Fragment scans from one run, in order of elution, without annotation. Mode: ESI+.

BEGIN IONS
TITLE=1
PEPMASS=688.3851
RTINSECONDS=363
131.069 16
133.086 100
155.097 19
173.021 19
177.111 40
219.122 25
221.138 29
240.155 16
242.106 15
250.143 32
261.130 35
294.161 18
305.164 19
372.146 28
385.103 14
390.161 31
407.179 19
415.247 14
425.191 75
437.241 17
449.196 15
481.259 15
503.254 17
525.288 16
540.035 16
684.377 30
685.344 23
688.385 43
END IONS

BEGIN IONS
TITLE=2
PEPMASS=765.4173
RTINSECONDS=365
95.048 1
131.071 2
133.086 25
134.089 1
155.070 1
175.097 2
177.112 11
219.124 1
221.138 3
239.149 1
261.132 2
265.166 1
283.175 1
287.149 2
327.200 1
331.175 2
383.109 1
393.211 1
419.227 1
437.234 1
481.263 1
525.287 2
754.426 4
754.928 2
762.408 3
762.936 5
763.442 3
765.416 100
END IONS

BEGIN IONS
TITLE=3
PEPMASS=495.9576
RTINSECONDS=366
95.048 4
99.044 5
102.067 4
113.059 7
124.081 5
131.070 6
133.085 100
134.089 7
135.073 3
137.059 4
151.096 4
155.070 7
155.099 5
157.086 4
175.097 6
177.112 34
195.122 8
199.097 4
221.138 10
239.149 10
243.123 3
283.175 8
327.202 7
331.176 4
371.229 7
415.255 7
459.280 5
495.960 15
END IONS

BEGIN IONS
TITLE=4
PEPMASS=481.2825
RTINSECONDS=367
95.048 8
97.027 8
111.044 6
133.085 100
134.088 14
135.071 8
155.070 6
155.098 7
173.021 5
175.097 15
177.112 39
195.126 6
202.180 16
206.047 6
221.138 9
243.124 6
266.128 5
283.174 9
285.145 6
307.174 6
327.203 14
331.172 7
335.744 11
343.202 6
371.228 7
415.257 7
463.211 5
481.280 8
END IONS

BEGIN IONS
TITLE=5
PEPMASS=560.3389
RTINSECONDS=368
102.066 20
117.090 6
124.080 15
131.069 8
133.085 100
134.088 6
144.075 8
146.093 6
155.099 26
168.106 5
177.113 37
199.126 25
202.181 7
210.117 5
219.121 4
221.139 24
243.150 7
287.148 6
302.194 4
309.192 4
318.175 6
349.183 5
404.256 16
404.756 8
437.235 7
481.260 11
554.637 6
558.294 9
END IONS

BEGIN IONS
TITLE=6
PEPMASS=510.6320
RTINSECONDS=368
95.048 5
99.043 4
113.059 7
124.080 3
131.070 7
133.085 100
134.089 6
137.060 3
151.096 4
155.070 4
155.098 6
157.086 3
175.097 5
177.112 39
178.116 4
195.123 6
199.097 6
221.139 10
239.149 8
243.123 4
265.165 3
283.176 7
287.149 3
327.202 6
331.176 3
371.227 6
415.255 7
459.280 5
END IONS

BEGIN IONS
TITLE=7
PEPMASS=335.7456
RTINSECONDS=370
129.101 33
130.086 31
131.048 7
147.112 69
148.117 3
157.066 3
171.149 100
172.153 10
175.033 5
185.165 66
186.167 8
187.006 10
193.043 4
199.115 3
199.144 37
200.147 4
205.016 9
213.160 58
214.163 6
223.029 5
242.187 12
243.171 3
260.197 75
261.201 15
312.229 12
321.070 7
326.244 5
335.747 6
END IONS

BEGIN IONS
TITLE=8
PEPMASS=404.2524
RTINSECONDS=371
100.111 10
102.066 67
117.069 9
123.007 11
124.080 40
131.049 56
133.085 100
149.060 9
154.076 13
155.085 22
155.098 23
159.093 8
177.112 19
185.042 10
187.057 9
188.069 13
215.106 20
219.030 35
221.027 11
232.133 16
250.144 12
311.213 14
311.717 9
313.230 29
313.732 10
392.677 9
393.179 8
404.253 50
END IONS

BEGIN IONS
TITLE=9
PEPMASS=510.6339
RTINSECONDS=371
113.059 6
124.080 4
131.049 5
131.069 7
133.086 100
134.089 7
151.096 4
155.070 6
155.099 7
157.065 4
175.096 5
177.112 39
195.122 7
199.098 4
204.106 4
219.123 4
221.138 12
239.149 8
243.121 4
265.165 5
283.174 7
287.148 4
327.202 7
371.227 6
415.254 9
459.281 7
503.307 4
508.229 4
END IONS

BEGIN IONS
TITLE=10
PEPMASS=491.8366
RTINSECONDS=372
97.028 10
103.053 9
126.055 7
131.048 86
132.052 12
133.085 20
143.118 6
171.112 5
177.111 9
185.129 38
213.161 8
215.108 6
242.149 6
256.201 9
258.142 10
275.171 12
276.045 6
284.195 20
312.229 8
348.028 5
355.271 6
383.264 12
388.255 21
487.322 8
489.259 25
489.757 9
490.260 5
491.838 100
END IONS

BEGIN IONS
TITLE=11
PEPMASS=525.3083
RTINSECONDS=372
99.043 4
111.043 4
113.059 8
131.070 8
133.086 100
134.089 6
155.070 4
155.098 6
175.096 6
177.112 41
178.116 4
195.123 8
199.125 4
219.123 4
221.138 10
239.150 9
243.123 5
265.165 5
283.176 11
327.201 7
331.178 4
335.059 4
353.069 5
371.228 6
415.254 6
459.281 7
503.306 5
525.311 16
END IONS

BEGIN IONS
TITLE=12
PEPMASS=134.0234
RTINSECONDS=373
95.048 13
102.046 12
103.053 100
104.057 12
105.044 29
106.046 3
131.048 3
END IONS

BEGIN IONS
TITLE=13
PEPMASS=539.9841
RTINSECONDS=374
95.048 4
102.066 3
111.043 4
113.058 5
131.048 6
131.069 6
133.085 100
134.089 5
135.073 3
151.095 3
155.070 4
155.099 4
175.097 6
177.112 38
195.123 4
199.098 3
221.138 11
239.150 6
265.166 5
283.176 9
327.202 6
351.030 5
369.042 3
371.227 6
415.254 5
459.280 5
503.307 4
539.987 15
END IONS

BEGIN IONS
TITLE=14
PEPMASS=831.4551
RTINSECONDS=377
113.059 3
131.070 6
133.085 62
134.089 4
155.070 4
175.096 5
177.112 25
178.116 2
199.096 3
221.139 8
239.147 3
265.164 4
283.175 4
287.149 4
305.155 2
327.204 4
331.177 3
371.228 4
375.203 4
415.253 3
419.229 4
422.755 3
459.279 3
503.306 3
820.465 4
828.979 6
829.474 5
831.455 100
END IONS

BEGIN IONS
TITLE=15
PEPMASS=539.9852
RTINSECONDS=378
95.047 4
102.066 5
111.044 4
124.079 8
131.048 5
131.070 9
133.085 100
134.089 5
135.071 4
155.099 4
175.097 5
177.112 39
195.123 9
221.138 9
239.149 6
243.151 4
265.165 6
273.111 3
283.176 9
309.188 5
327.203 6
331.178 3
358.215 4
371.228 8
415.256 5
459.280 6
503.304 5
539.984 12
END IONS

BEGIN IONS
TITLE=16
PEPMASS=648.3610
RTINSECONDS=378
102.067 25
111.073 4
117.090 7
124.080 27
131.050 4
131.070 8
133.086 100
134.088 10
144.075 4
146.093 17
155.099 33
168.108 8
175.097 4
177.112 77
178.117 4
199.126 20
219.123 3
221.139 27
243.151 18
265.166 13
287.177 5
350.025 5
368.036 5
562.251 4
645.886 3
646.260 5
646.385 5
648.364 47
END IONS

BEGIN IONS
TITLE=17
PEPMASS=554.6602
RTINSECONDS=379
95.047 4
113.060 6
117.090 3
131.069 6
133.085 100
134.089 8
135.074 3
155.070 5
155.098 4
157.086 6
175.098 5
177.112 55
195.122 4
219.124 4
221.139 15
239.149 9
243.123 5
243.152 3
265.165 5
283.175 8
287.149 3
327.203 7
331.177 4
371.228 5
415.255 8
459.280 6
503.305 4
554.664 12
END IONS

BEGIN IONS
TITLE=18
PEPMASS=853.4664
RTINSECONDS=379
111.043 4
113.060 5
131.070 8
133.086 86
134.088 5
175.098 9
177.112 31
195.122 4
221.139 7
239.147 4
261.134 3
265.167 5
283.176 4
309.191 4
327.201 4
328.026 5
349.183 4
375.201 3
419.227 4
481.264 3
507.283 3
569.322 3
613.338 4
842.476 4
842.978 3
850.984 8
851.496 5
853.466 100
END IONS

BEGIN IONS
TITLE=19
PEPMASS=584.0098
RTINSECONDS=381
95.048 3
102.066 4
113.058 5
124.080 3
131.071 9
133.085 100
134.089 6
137.059 3
155.069 4
155.099 5
157.087 3
166.090 3
175.096 7
177.112 43
178.115 4
188.104 3
195.122 3
199.126 3
221.138 11
239.149 6
265.165 6
283.177 6
327.201 6
371.228 7
415.254 4
459.281 5
503.305 3
584.010 19
END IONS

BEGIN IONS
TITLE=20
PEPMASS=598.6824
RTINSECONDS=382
102.067 5
113.059 5
117.090 4
124.080 4
131.070 5
133.085 100
134.089 7
144.076 4
155.070 5
155.098 8
166.089 5
175.097 6
177.112 44
195.123 4
199.125 4
219.124 4
221.138 12
239.149 6
243.122 4
265.166 4
283.176 5
311.125 5
327.202 5
371.230 5
415.254 5
459.281 6
503.306 4
598.680 8
END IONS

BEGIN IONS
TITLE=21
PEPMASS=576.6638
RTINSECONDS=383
124.080 11
131.069 13
133.085 100
134.026 6
134.089 11
144.077 10
155.097 6
166.089 8
177.113 37
221.140 9
232.129 7
239.149 12
243.122 6
271.133 10
283.177 7
309.192 7
320.191 25
327.200 12
371.228 6
379.244 10
379.744 7
408.167 6
415.253 6
437.240 8
481.268 6
525.286 9
569.313 9
574.297 17
END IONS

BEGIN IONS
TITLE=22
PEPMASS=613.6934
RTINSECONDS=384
95.048 4
102.066 5
111.044 5
113.059 4
124.080 4
131.070 8
133.085 100
134.088 8
155.070 5
155.099 5
166.090 4
175.096 5
177.112 33
221.138 14
239.148 5
243.124 4
265.164 6
283.176 6
287.148 4
327.201 7
353.218 3
371.229 5
415.254 4
419.228 4
459.281 4
481.266 4
525.292 4
613.686 7
END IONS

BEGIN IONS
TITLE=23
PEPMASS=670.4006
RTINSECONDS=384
102.066 29
111.072 9
124.080 32
133.085 100
134.086 8
146.092 20
155.097 16
168.107 18
177.112 39
178.115 10
185.165 43
186.167 9
199.125 9
213.160 94
214.164 18
221.139 28
243.152 8
265.167 12
271.131 8
279.170 24
309.191 12
320.188 10
378.239 64
379.242 24
448.211 9
449.198 12
668.043 8
668.378 8
END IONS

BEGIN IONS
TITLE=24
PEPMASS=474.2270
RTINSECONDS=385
102.066 84
111.071 4
117.091 3
124.080 51
129.071 4
133.085 100
134.089 3
144.077 12
146.093 17
155.099 10
157.064 2
166.090 12
168.105 8
177.112 21
188.069 3
188.103 6
196.084 3
201.055 4
210.117 8
215.107 3
221.139 7
228.134 3
232.134 4
269.079 2
271.134 3
275.169 3
470.923 3
472.210 2
END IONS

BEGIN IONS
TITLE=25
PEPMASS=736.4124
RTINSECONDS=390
102.066 21
124.079 16
131.070 6
133.085 100
134.089 11
144.078 5
146.092 14
155.099 20
157.085 6
175.097 7
177.112 53
188.104 5
199.124 14
210.117 6
221.138 33
243.150 9
265.165 17
309.190 11
325.174 17
326.175 11
397.241 7
430.149 38
431.153 10
445.156 6
487.184 13
488.199 29
489.206 13
736.416 29
END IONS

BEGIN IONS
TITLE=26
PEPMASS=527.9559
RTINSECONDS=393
102.066 22
124.080 28
131.069 6
133.085 100
134.089 7
144.077 48
146.093 19
155.098 25
166.090 45
168.107 13
175.098 5
177.112 61
178.116 6
188.104 41
190.120 6
199.125 17
210.116 27
221.139 28
232.131 22
243.151 13
254.143 23
265.166 10
276.155 10
287.167 6
298.170 5
331.194 5
520.632 5
527.959 70
END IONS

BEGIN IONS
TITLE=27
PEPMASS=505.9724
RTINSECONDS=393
97.029 4
102.066 37
111.071 9
113.060 3
117.090 5
124.080 50
131.070 3
133.085 100
134.088 5
136.061 3
146.093 35
155.099 57
168.107 10
177.113 80
178.116 3
190.121 8
199.125 29
221.139 35
243.151 19
254.141 4
265.165 12
287.178 3
309.190 6
430.145 3
459.283 3
491.235 3
503.228 3
505.975 3
END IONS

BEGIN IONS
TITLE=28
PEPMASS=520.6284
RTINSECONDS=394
102.066 40
111.071 5
117.090 5
124.080 31
131.069 3
133.085 100
134.089 4
144.076 2
146.094 24
155.099 44
166.089 2
168.107 10
175.097 2
177.112 63
178.116 3
190.120 5
199.125 29
219.123 3
221.139 32
243.152 17
265.165 13
287.179 3
309.191 4
353.218 2
END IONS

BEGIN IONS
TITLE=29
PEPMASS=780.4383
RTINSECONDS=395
102.067 19
117.091 7
124.080 21
131.068 10
132.073 5
133.086 100
134.089 11
146.093 12
155.098 43
168.108 8
175.094 10
177.113 53
178.116 4
199.126 21
221.139 24
243.151 13
265.162 11
298.174 5
309.191 9
316.093 4
397.243 5
449.192 24
450.197 7
467.201 8
489.183 23
490.189 6
778.458 4
780.449 11
END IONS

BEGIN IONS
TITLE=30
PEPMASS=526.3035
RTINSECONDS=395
102.066 38
117.090 8
124.079 33
133.085 100
134.089 6
144.076 47
146.093 26
155.099 38
166.090 61
168.107 23
175.096 9
177.112 70
188.103 35
190.122 9
199.125 24
210.116 29
221.138 27
232.130 29
243.151 17
254.144 11
257.818 9
265.165 23
273.160 6
276.156 12
287.170 12
301.842 8
302.180 7
342.192 7
END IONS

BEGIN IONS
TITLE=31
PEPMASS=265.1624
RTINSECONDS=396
97.968 22
97.990 33
100.036 38
103.052 100
104.048 21
105.068 35
112.039 22
119.049 25
120.079 29
131.048 48
135.045 36
142.990 31
147.068 23
152.070 91
157.031 21
182.077 21
189.045 29
192.100 22
201.955 24
205.034 45
219.081 22
223.076 29
225.091 35
232.053 21
237.079 22
245.056 24
245.102 28
255.086 21
END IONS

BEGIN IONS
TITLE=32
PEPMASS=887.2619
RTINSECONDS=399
97.027 2
133.085 2
136.061 71
137.063 4
348.071 100
349.074 10
410.026 4
419.275 3
540.035 7
887.259 4
END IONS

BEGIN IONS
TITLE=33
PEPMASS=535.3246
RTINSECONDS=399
102.066 29
111.071 10
117.091 7
120.078 4
123.060 11
124.080 38
131.069 11
133.086 100
146.093 22
155.098 54
157.064 5
166.090 4
168.107 13
175.096 6
177.112 71
178.117 4
189.100 5
199.125 24
212.134 6
221.138 32
233.121 5
243.152 16
265.162 8
309.193 11
353.216 6
439.235 5
449.189 6
450.200 5
END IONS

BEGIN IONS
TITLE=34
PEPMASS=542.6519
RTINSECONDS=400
97.027 14
102.066 45
111.073 11
123.060 14
124.079 53
133.085 100
134.086 12
144.076 16
146.094 21
155.098 28
166.090 43
167.086 17
175.097 16
177.112 56
188.105 27
199.125 19
201.087 10
210.116 33
221.139 27
232.131 13
265.165 20
281.101 11
287.167 14
309.192 15
521.205 11
539.284 27
540.259 13
540.287 20
END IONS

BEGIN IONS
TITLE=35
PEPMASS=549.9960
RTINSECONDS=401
102.066 36
111.074 4
113.059 5
117.090 6
123.060 6
124.080 34
131.070 5
133.085 100
134.090 6
144.077 8
145.072 4
146.093 24
155.099 63
167.088 4
168.107 14
175.096 5
177.112 71
188.104 4
190.120 7
199.125 40
221.139 39
222.143 5
232.132 4
235.813 4
243.152 28
265.163 17
287.178 10
309.191 6
END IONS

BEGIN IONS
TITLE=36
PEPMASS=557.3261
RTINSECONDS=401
102.066 38
113.059 7
117.090 9
124.080 36
131.070 7
133.085 100
144.076 22
146.093 29
149.082 7
155.098 30
166.091 25
167.087 12
168.107 15
177.112 58
188.103 33
199.126 17
210.117 19
221.139 18
232.130 27
243.151 17
254.144 9
265.165 16
271.132 23
276.156 8
285.044 21
287.173 9
554.171 8
557.321 14
END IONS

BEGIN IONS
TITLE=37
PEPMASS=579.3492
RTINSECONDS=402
102.066 33
111.072 4
117.090 5
124.080 33
131.069 5
133.085 100
134.089 6
144.077 6
146.093 21
155.099 42
166.090 6
168.107 10
175.096 4
177.112 63
178.115 5
188.104 5
190.120 4
199.125 32
210.117 4
221.138 41
222.141 3
232.130 3
243.152 23
254.143 3
265.165 17
287.178 4
309.190 6
579.345 3
END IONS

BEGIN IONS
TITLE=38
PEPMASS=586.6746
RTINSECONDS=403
102.066 28
117.090 8
124.080 19
131.069 8
133.085 100
134.089 7
144.077 45
146.093 17
155.099 25
166.090 53
168.108 13
175.096 6
177.112 60
188.103 46
190.121 6
199.125 16
210.116 28
221.139 34
232.130 21
243.151 17
254.143 18
265.166 14
276.156 13
287.168 6
298.169 7
301.842 8
309.192 6
585.006 6
END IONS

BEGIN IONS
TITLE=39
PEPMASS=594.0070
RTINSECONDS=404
102.067 30
111.072 3
117.090 7
124.080 31
131.070 5
133.085 100
134.090 4
144.077 8
146.094 20
155.099 37
166.091 10
168.107 8
175.096 4
177.112 66
188.103 7
190.120 3
199.126 29
210.117 5
221.139 33
232.130 5
235.794 3
243.152 21
254.143 5
265.165 16
276.156 3
287.178 5
309.192 9
594.013 4
END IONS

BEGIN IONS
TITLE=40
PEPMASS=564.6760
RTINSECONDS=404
102.067 19
111.071 5
123.060 6
124.079 20
131.068 7
133.086 100
146.092 17
155.099 32
166.090 14
167.084 13
168.107 18
177.112 62
178.115 7
199.125 39
210.117 9
221.138 27
243.151 15
265.167 7
282.107 8
287.124 25
288.128 8
302.085 5
303.100 7
309.191 5
350.702 6
353.214 5
420.457 6
561.970 5
END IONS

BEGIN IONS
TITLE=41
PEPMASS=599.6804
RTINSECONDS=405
102.066 21
117.090 8
124.080 34
131.069 5
133.085 100
134.089 7
144.076 48
146.094 22
155.099 29
166.090 50
168.107 10
175.097 5
177.112 73
188.103 34
190.121 7
199.125 17
210.116 30
221.138 34
232.129 25
243.150 14
254.142 17
257.816 6
265.165 16
276.156 14
287.171 7
298.169 6
301.843 10
599.684 12
END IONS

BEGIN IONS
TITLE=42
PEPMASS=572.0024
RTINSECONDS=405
102.067 26
123.059 11
124.080 49
133.085 100
144.076 16
145.072 13
146.093 25
155.099 23
157.065 12
166.091 11
177.112 56
188.104 14
210.117 26
221.139 19
229.123 24
265.162 12
276.160 13
287.124 52
306.136 16
309.110 12
315.121 16
320.203 11
321.181 12
437.236 11
474.732 13
568.249 11
569.110 18
570.329 20
END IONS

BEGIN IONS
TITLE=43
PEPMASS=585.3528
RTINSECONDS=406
102.067 20
104.052 13
117.090 14
123.060 20
124.079 41
131.050 27
133.085 100
144.077 16
145.072 12
146.093 34
155.099 49
166.090 30
168.107 29
177.112 95
188.103 35
189.099 12
210.116 27
221.139 38
232.130 14
243.150 25
254.143 21
265.163 25
276.157 15
280.101 17
302.082 48
304.175 18
305.175 11
326.159 53
END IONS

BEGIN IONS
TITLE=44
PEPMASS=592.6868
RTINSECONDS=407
102.067 61
111.071 7
113.059 5
117.091 10
123.058 6
124.080 46
131.049 15
131.070 11
133.085 100
134.089 7
144.077 7
146.094 30
155.099 26
166.090 4
168.108 5
177.112 38
178.118 4
199.127 9
221.138 7
302.085 6
315.124 87
316.127 11
317.121 4
326.158 46
327.161 14
328.160 4
335.708 6
344.217 5
END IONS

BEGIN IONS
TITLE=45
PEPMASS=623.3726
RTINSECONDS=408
102.066 27
117.090 7
124.080 36
131.070 7
133.085 100
134.089 6
144.077 5
146.093 21
155.099 38
166.090 9
168.107 12
175.096 6
177.112 68
178.116 4
188.103 9
190.120 4
199.125 32
210.117 9
219.121 4
221.138 41
232.130 4
243.152 21
254.142 5
265.164 17
287.177 5
309.192 9
353.217 3
623.365 4
END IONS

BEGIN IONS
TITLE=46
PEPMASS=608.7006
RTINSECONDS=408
102.067 31
117.091 8
123.060 5
124.079 49
131.070 8
133.085 100
144.077 6
146.093 23
155.099 48
166.090 7
168.108 13
175.097 8
177.112 82
190.119 8
199.126 41
210.116 6
212.134 6
221.138 41
222.140 5
243.151 22
265.166 19
287.180 5
302.084 5
309.188 6
326.157 31
327.160 7
346.125 16
353.216 6
END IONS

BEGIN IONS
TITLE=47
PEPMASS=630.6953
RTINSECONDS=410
102.067 26
117.090 14
124.080 36
133.085 100
134.089 11
144.077 51
146.093 28
155.099 28
166.090 47
168.106 16
177.112 71
188.104 43
199.125 22
210.116 39
221.091 11
221.139 35
232.130 34
243.150 14
254.142 15
265.163 13
276.155 14
287.170 11
298.169 9
331.196 9
359.088 22
608.224 10
626.235 9
629.044 8
END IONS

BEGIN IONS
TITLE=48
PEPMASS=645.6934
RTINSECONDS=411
102.067 21
117.091 9
124.080 30
131.069 7
133.085 100
144.077 37
146.093 26
155.099 28
166.090 51
168.108 11
175.098 9
177.112 62
188.103 50
190.120 8
199.125 24
210.116 28
221.138 28
232.129 26
243.151 22
254.143 17
257.817 6
265.164 13
276.157 9
298.167 7
309.192 6
643.708 7
644.049 8
645.697 54
END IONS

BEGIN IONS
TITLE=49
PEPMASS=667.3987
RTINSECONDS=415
102.066 35
111.072 10
117.090 9
124.080 40
131.071 7
133.085 100
134.089 6
144.077 8
146.094 19
155.098 49
166.090 9
168.107 13
175.098 11
177.112 91
178.114 7
188.103 13
190.122 7
199.125 41
210.116 6
219.122 9
221.138 39
243.151 29
261.162 6
265.165 23
287.181 7
309.189 13
392.252 7
449.191 5
END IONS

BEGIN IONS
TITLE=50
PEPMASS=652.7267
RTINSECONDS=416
102.067 42
117.090 20
124.080 31
133.085 100
134.089 14
144.080 12
146.093 33
155.098 35
166.089 17
167.087 18
175.096 8
177.112 67
188.102 16
190.120 13
199.127 26
210.116 11
221.139 40
232.132 11
233.166 12
243.151 17
261.157 10
265.164 14
287.055 12
309.191 12
390.159 10
392.254 25
449.193 13
543.301 11
END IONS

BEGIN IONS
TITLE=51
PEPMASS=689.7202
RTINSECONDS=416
102.067 11
117.090 10
124.080 23
133.086 100
144.077 34
146.093 14
155.099 28
166.090 31
168.106 11
177.112 73
188.104 49
199.125 15
210.117 28
221.139 46
232.129 31
243.152 15
254.144 17
265.166 17
276.157 8
287.169 9
301.843 7
320.184 9
331.194 10
412.136 8
430.151 17
687.729 10
688.070 9
689.723 48
END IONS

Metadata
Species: Photorhabdus or Xenorhabdus
Mass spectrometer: impact
Preparation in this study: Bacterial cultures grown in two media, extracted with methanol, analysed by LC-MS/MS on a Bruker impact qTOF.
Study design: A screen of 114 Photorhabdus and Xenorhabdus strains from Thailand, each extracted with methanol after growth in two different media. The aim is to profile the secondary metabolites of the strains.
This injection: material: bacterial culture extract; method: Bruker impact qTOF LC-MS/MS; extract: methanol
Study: PhotoXeno Thai screen
Accession: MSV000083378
